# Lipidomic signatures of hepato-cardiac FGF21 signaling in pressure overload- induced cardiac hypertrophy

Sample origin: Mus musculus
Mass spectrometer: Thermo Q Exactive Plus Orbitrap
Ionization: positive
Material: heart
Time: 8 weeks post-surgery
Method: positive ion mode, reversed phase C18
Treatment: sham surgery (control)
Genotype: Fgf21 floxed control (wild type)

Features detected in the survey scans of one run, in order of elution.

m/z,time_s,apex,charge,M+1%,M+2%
813.621,609,5.3e5,-,-,-
183.157,609,4.9e5,-,-,-
293.186,609,4.6e5,-,-,-
252.179,609,4.1e5,-,-,-
262.199,611,4.6e5,-,-,-
728.560,611,4.6e5,-,-,-
782.570,612,2.0e6,1,55,-
785.654,612,1.8e6,1,52,-
238.203,612,1.1e6,-,-,-
893.676,614,5.6e5,-,-,-
790.575,614,4.7e5,-,-,-
781.620,616,1.9e6,1,51,-
320.281,616,5.1e5,-,-,-
233.129,618,4.7e5,-,-,-
208.153,620,5.4e5,-,-,-
321.254,620,4.8e5,-,-,-
243.186,620,4.7e5,-,-,-
880.622,620,4.7e5,-,-,-
265.210,620,4.1e5,-,-,-
178.086,624,5.1e5,-,-,-
186.128,624,4.5e5,-,-,-
268.238,624,4.2e5,-,-,-
481.510,626,1.5e6,-,-,-
784.584,626,7.1e5,-,-,-
596.610,626,6.3e5,-,-,-
261.242,626,5.5e5,-,-,-
317.234,626,5.4e5,-,-,-
557.399,626,5.0e5,-,-,-
283.238,626,4.6e5,-,-,-
171.113,626,4.5e5,-,-,-
157.097,626,4.4e5,-,-,-
170.137,628,4.5e5,-,-,-
230.186,628,4.3e5,-,-,-
285.335,633,5.5e5,-,-,-
843.660,635,8.6e5,-,-,-
750.542,635,6.1e5,-,-,-
183.157,635,4.5e5,-,-,-
754.576,637,2.1e6,1,49,-
245.194,637,5.3e5,-,-,-
661.494,639,4.6e5,-,-,-
263.195,639,4.4e5,-,-,-
396.332,641,4.7e5,-,-,-
310.224,641,4.4e5,-,-,-
233.129,641,4.3e5,-,-,-
790.576,643,2.0e6,1,50,-
810.600,643,2.0e6,1,55,-
780.592,643,1.6e6,1,56,-
185.201,643,5.7e5,-,-,-
228.150,643,4.3e5,-,-,-
280.238,643,4.3e5,-,-,-
236.187,646,8.3e5,-,-,-
705.520,648,5.0e5,-,-,-
284.197,648,4.4e5,-,-,-
264.218,650,2.2e6,-,-,-
162.112,650,6.2e5,-,-,-
197.184,652,4.8e5,-,-,-
193.161,652,4.5e5,-,-,-
222.168,656,7.9e5,-,-,-
262.200,656,4.4e5,-,-,-
198.197,656,4.2e5,-,-,-
838.634,658,9.1e5,1,50,-
180.158,658,4.3e5,-,-,-
177.124,659,1.4e6,-,-,-
178.087,659,4.8e5,-,-,-
180.113,661,6.2e5,-,-,-
242.206,663,7.3e5,-,-,-
730.576,665,1.8e6,1,55,-
720.555,665,1.7e6,1,49,-
293.197,665,5.7e5,-,-,-
218.154,665,5.1e5,-,-,-
171.113,667,4.8e5,-,-,-
661.494,669,5.0e5,-,-,-
152.127,669,4.8e5,-,-,-
265.210,669,4.7e5,-,-,-
308.197,669,4.6e5,-,-,-
778.576,671,1.8e6,1,52,-
304.202,671,5.3e5,-,-,-
880.622,674,4.6e5,-,-,-
307.202,674,4.5e5,-,-,-
209.202,674,4.5e5,-,-,-
522.598,676,1.1e6,-,-,-
636.557,678,1.4e6,1,52,-
268.238,678,5.3e5,-,-,-
265.166,678,4.7e5,-,-,-
178.087,678,4.6e5,-,-,-
181.145,678,4.5e5,-,-,-
284.197,678,4.3e5,-,-,-
617.468,678,4.0e5,-,-,-
222.168,680,7.9e5,-,-,-
754.576,680,5.7e5,-,-,-
275.187,680,5.6e5,-,-,-
307.249,680,5.4e5,-,-,-
223.156,680,5.4e5,-,-,-
761.655,682,6.3e5,-,-,-
162.103,682,4.7e5,-,-,-
151.112,684,4.0e5,-,-,-
244.202,686,6.6e5,-,-,-
861.671,687,6.8e5,-,-,-
211.156,687,4.6e5,-,-,-
666.641,689,6.3e5,-,-,-
183.157,689,4.7e5,-,-,-
193.161,689,4.1e5,-,-,-
177.124,691,1.6e6,-,-,-
307.213,691,4.8e5,-,-,-
262.203,695,3.9e5,-,-,-
307.202,697,5.1e5,-,-,-
193.097,697,4.6e5,-,-,-
283.238,697,4.5e5,-,-,-
170.129,697,4.2e5,-,-,-
162.112,699,6.9e5,-,-,-
293.245,699,5.7e5,-,-,-
275.176,699,4.5e5,-,-,-
285.181,701,5.3e5,-,-,-
236.212,701,5.2e5,-,-,-
242.150,701,4.5e5,-,-,-
152.071,701,4.1e5,-,-,-
799.670,702,1.3e6,1,50,-
796.587,702,6.0e5,-,-,-
831.697,706,7.1e5,-,-,-
201.139,706,6.5e5,-,-,-
233.129,706,4.2e5,-,-,-
795.637,708,9.1e5,-,-,-
184.074,708,6.4e5,-,-,-
171.113,708,5.3e5,-,-,-
319.261,708,4.0e5,-,-,-
772.587,710,5.7e5,-,-,-
308.197,710,5.2e5,-,-,-
221.201,712,4.6e5,-,-,-
202.180,714,4.9e5,-,-,-
275.176,717,4.6e5,-,-,-
680.667,719,8.7e5,-,-,-
565.567,719,7.8e5,-,-,-
202.119,719,5.8e5,-,-,-
159.113,719,5.0e5,-,-,-
295.260,719,4.4e5,-,-,-
310.213,719,3.7e5,-,-,-
162.112,721,6.5e5,-,-,-
874.670,721,5.5e5,-,-,-
228.150,721,5.1e5,-,-,-
230.186,721,4.6e5,-,-,-
197.185,721,4.5e5,-,-,-
268.238,723,4.9e5,-,-,-
253.239,727,6.4e5,-,-,-
848.654,727,5.8e5,-,-,-
254.150,727,5.3e5,-,-,-
187.108,727,4.4e5,-,-,-
317.234,729,6.1e5,-,-,-
157.097,729,5.3e5,-,-,-
319.261,729,5.1e5,-,-,-
340.394,729,4.9e5,-,-,-
264.218,730,2.2e6,-,-,-
200.184,730,6.0e5,-,-,-
265.166,730,4.3e5,-,-,-
228.134,730,4.1e5,-,-,-
231.161,730,4.1e5,-,-,-
180.158,732,4.8e5,-,-,-
186.128,732,4.7e5,-,-,-
310.224,732,3.8e5,-,-,-
396.332,734,5.1e5,-,-,-
230.186,734,3.8e5,-,-,-
780.592,736,1.9e6,1,44,-
830.607,736,1.8e6,1,61,-
772.623,736,4.9e5,-,-,-
245.176,736,4.6e5,-,-,-
275.175,736,4.4e5,-,-,-
170.137,736,4.3e5,-,-,-
826.574,738,1.7e6,1,59,-
802.634,738,9.8e5,1,55,-
919.691,738,8.6e5,-,-,-
705.520,738,4.8e5,-,-,-
152.127,741,5.1e5,-,-,-
154.142,745,6.1e5,-,-,-
265.210,745,4.6e5,-,-,-
748.623,747,1.5e6,-,-,-
617.467,747,4.9e5,-,-,-
295.261,747,4.2e5,-,-,-
263.195,747,4.2e5,-,-,-
198.197,749,4.3e5,-,-,-
177.124,751,1.6e6,-,-,-
152.144,751,5.9e5,-,-,-
230.186,751,4.9e5,-,-,-
162.103,751,4.5e5,-,-,-
197.202,753,6.1e5,-,-,-
214.192,755,3.9e5,-,-,-
749.626,756,7.9e5,-,-,-
152.071,756,4.7e5,-,-,-
272.212,758,4.4e5,-,-,-
222.168,764,8.0e5,-,-,-
283.238,764,4.9e5,-,-,-
686.573,766,1.2e6,-,-,-
241.166,766,4.6e5,-,-,-
298.213,766,4.2e5,-,-,-
181.145,768,4.5e5,-,-,-
243.186,769,5.3e5,-,-,-
202.180,769,4.3e5,-,-,-
236.140,769,4.0e5,-,-,-
236.187,771,8.8e5,-,-,-
239.158,771,5.2e5,-,-,-
275.175,773,5.1e5,-,-,-
221.201,775,4.5e5,-,-,-
197.185,775,4.3e5,-,-,-
180.158,775,3.8e5,-,-,-
212.148,777,5.2e5,-,-,-
265.166,777,3.8e5,-,-,-
155.155,781,5.9e5,-,-,-
730.576,782,2.3e6,1,51,-
824.655,784,7.4e5,-,-,-
252.179,784,5.2e5,-,-,-
774.639,786,9.5e5,-,-,-
202.180,786,5.9e5,-,-,-
590.427,786,5.6e5,-,-,-
284.197,786,4.9e5,-,-,-
396.332,788,7.0e5,-,-,-
681.652,790,2.2e6,1,43,-
285.335,790,9.6e5,-,-,-
666.641,790,7.8e5,-,-,-
634.454,790,5.3e5,-,-,-
701.620,792,2.1e6,1,50,-
816.720,792,1.8e6,1,50,-
800.654,792,1.8e6,-,-,-
809.652,792,1.6e6,-,-,-
340.394,792,1.1e6,-,-,-
183.157,792,5.9e5,-,-,-
188.165,792,5.0e5,-,-,-
388.394,794,6.6e5,-,-,-
1098.977,794,6.1e5,-,-,-
178.087,794,5.8e5,-,-,-
162.112,795,1.0e6,-,-,-
801.729,795,8.4e5,-,-,-
163.087,795,6.8e5,-,-,-
256.191,795,6.3e5,-,-,-
187.123,795,5.6e5,-,-,-
834.602,797,1.0e6,-,-,-
806.571,797,6.0e5,-,-,-
224.187,805,5.9e5,-,-,-
698.256,806,2.2e6,1,61,-
842.665,806,1.3e6,-,-,-
338.342,806,7.0e5,-,-,-
307.249,806,6.6e5,-,-,-
665.657,806,6.2e5,-,-,-
171.113,806,6.0e5,-,-,-
193.161,806,5.2e5,-,-,-
162.112,808,1.1e6,-,-,-
984.880,808,6.3e5,-,-,-
800.726,810,1.5e6,-,-,-
183.157,810,5.6e5,-,-,-
184.074,812,2.2e6,-,-,-
304.202,812,6.1e5,-,-,-
685.626,814,1.1e6,-,-,-
983.877,814,9.7e5,-,-,-
170.137,814,6.1e5,-,-,-
642.631,817,7.9e5,-,-,-
284.212,817,5.8e5,-,-,-
310.224,817,5.3e5,-,-,-
252.179,819,5.9e5,-,-,-
776.654,821,1.4e6,-,-,-
802.670,821,8.3e5,-,-,-
272.176,823,5.2e5,-,-,-
221.201,823,5.0e5,-,-,-
275.175,825,5.7e5,-,-,-
638.609,826,1.1e6,-,-,-
184.074,828,1.7e6,-,-,-
202.180,828,5.3e5,-,-,-
837.683,830,1.6e6,-,-,-
722.528,830,7.8e5,-,-,-
844.680,830,7.6e5,-,-,-
262.203,830,6.3e5,-,-,-
244.202,830,6.2e5,-,-,-
304.202,832,7.0e5,-,-,-
396.332,832,6.9e5,-,-,-
269.176,832,6.7e5,-,-,-
155.155,832,6.7e5,-,-,-
163.087,834,6.1e5,-,-,-
178.087,834,6.1e5,-,-,-
174.149,835,1.5e6,-,-,-
663.455,835,9.7e5,-,-,-
550.629,835,5.8e5,-,-,-
224.187,837,5.6e5,-,-,-
193.161,839,6.2e5,-,-,-
310.213,839,5.9e5,-,-,-
279.182,841,6.4e5,-,-,-
154.142,845,8.1e5,-,-,-
304.238,845,7.5e5,-,-,-
178.087,845,6.1e5,-,-,-
163.108,845,5.6e5,-,-,-
829.717,846,1.5e6,-,-,-
202.180,846,6.7e5,-,-,-
162.113,848,1.2e6,-,-,-
265.166,848,6.4e5,-,-,-
293.245,850,6.1e5,-,-,-
224.184,852,8.8e5,-,-,-
256.191,852,5.5e5,-,-,-
317.245,854,6.3e5,-,-,-
228.134,855,7.5e5,-,-,-
236.212,857,6.4e5,-,-,-
185.201,859,6.6e5,-,-,-
307.213,859,6.6e5,-,-,-
214.192,859,6.4e5,-,-,-
238.199,859,5.8e5,-,-,-
214.119,859,5.3e5,-,-,-
268.238,861,7.3e5,-,-,-
233.129,861,7.1e5,-,-,-
187.123,861,6.9e5,-,-,-
396.332,861,6.2e5,-,-,-
183.157,861,6.1e5,-,-,-
308.197,861,6.0e5,-,-,-
197.184,861,5.8e5,-,-,-
212.148,863,7.7e5,-,-,-
157.170,864,7.5e5,-,-,-
254.150,864,6.9e5,-,-,-
284.212,864,5.9e5,-,-,-
250.155,868,8.1e5,-,-,-
335.244,868,7.6e5,-,-,-
313.212,868,6.0e5,-,-,-
238.144,870,7.6e5,-,-,-
185.173,870,7.3e5,-,-,-
159.113,870,6.2e5,-,-,-
282.218,872,8.1e5,-,-,-
152.144,872,6.7e5,-,-,-
269.176,873,8.6e5,-,-,-
529.415,873,6.2e5,-,-,-
200.140,875,2.0e6,-,-,-
440.359,875,1.7e6,-,-,-
243.190,875,1.6e6,-,-,-
211.192,875,1.2e6,-,-,-
243.186,875,9.8e5,-,-,-
209.184,875,9.6e5,-,-,-
280.213,877,1.8e6,-,-,-
190.159,877,1.7e6,-,-,-
321.254,877,9.9e5,-,-,-
262.203,877,9.9e5,-,-,-
173.108,877,9.7e5,-,-,-
272.176,877,9.6e5,-,-,-
749.546,877,9.2e5,-,-,-
162.113,879,1.3e6,-,-,-
255.182,879,7.0e5,-,-,-
208.153,882,7.3e5,-,-,-
571.415,882,6.6e5,-,-,-
304.202,882,6.4e5,-,-,-
310.213,882,5.5e5,-,-,-
188.165,884,6.7e5,-,-,-
157.097,884,5.8e5,-,-,-
236.212,886,6.0e5,-,-,-
276.226,886,5.8e5,-,-,-
293.245,888,6.5e5,-,-,-
228.135,893,6.3e5,-,-,-
285.181,895,7.8e5,-,-,-
335.244,895,7.2e5,-,-,-
284.197,895,6.2e5,-,-,-
265.166,895,6.2e5,-,-,-
284.212,895,6.0e5,-,-,-
163.087,897,6.4e5,-,-,-
193.161,899,6.8e5,-,-,-
310.224,900,6.5e5,-,-,-
159.113,900,5.6e5,-,-,-
202.180,902,6.6e5,-,-,-
185.201,904,7.5e5,-,-,-
170.137,904,7.2e5,-,-,-
252.179,904,6.9e5,-,-,-
180.113,906,8.4e5,-,-,-
308.197,906,6.6e5,-,-,-
152.144,908,6.7e5,-,-,-
268.238,909,7.2e5,-,-,-
793.573,909,6.5e5,-,-,-
162.113,911,1.5e6,-,-,-
207.161,911,1.2e6,-,-,-
285.335,911,1.1e6,-,-,-
178.087,911,8.2e5,-,-,-
317.245,911,8.0e5,-,-,-
279.182,911,7.6e5,-,-,-
307.213,911,7.3e5,-,-,-
209.176,911,7.3e5,-,-,-
272.212,911,7.1e5,-,-,-
193.145,913,8.4e5,-,-,-
256.166,913,7.8e5,-,-,-
293.245,913,6.3e5,-,-,-
242.150,915,6.3e5,-,-,-
304.202,916,7.4e5,-,-,-
245.194,920,7.3e5,-,-,-
211.156,922,6.9e5,-,-,-
307.249,922,6.8e5,-,-,-
266.198,924,1.0e6,-,-,-
159.092,924,8.7e5,-,-,-
269.176,924,6.9e5,-,-,-
259.165,924,6.8e5,-,-,-
573.441,925,9.1e5,-,-,-
154.142,925,8.9e5,-,-,-
228.150,925,8.1e5,-,-,-
275.176,925,7.1e5,-,-,-
972.803,927,2.0e6,-,-,-
162.113,927,1.4e6,-,-,-
396.332,927,8.1e5,-,-,-
170.165,931,8.3e5,-,-,-
305.245,931,7.3e5,-,-,-
197.202,933,7.7e5,-,-,-
157.170,936,8.3e5,-,-,-
279.182,936,6.9e5,-,-,-
800.725,938,1.2e6,-,-,-
816.721,940,1.4e6,-,-,-
202.119,940,1.1e6,-,-,-
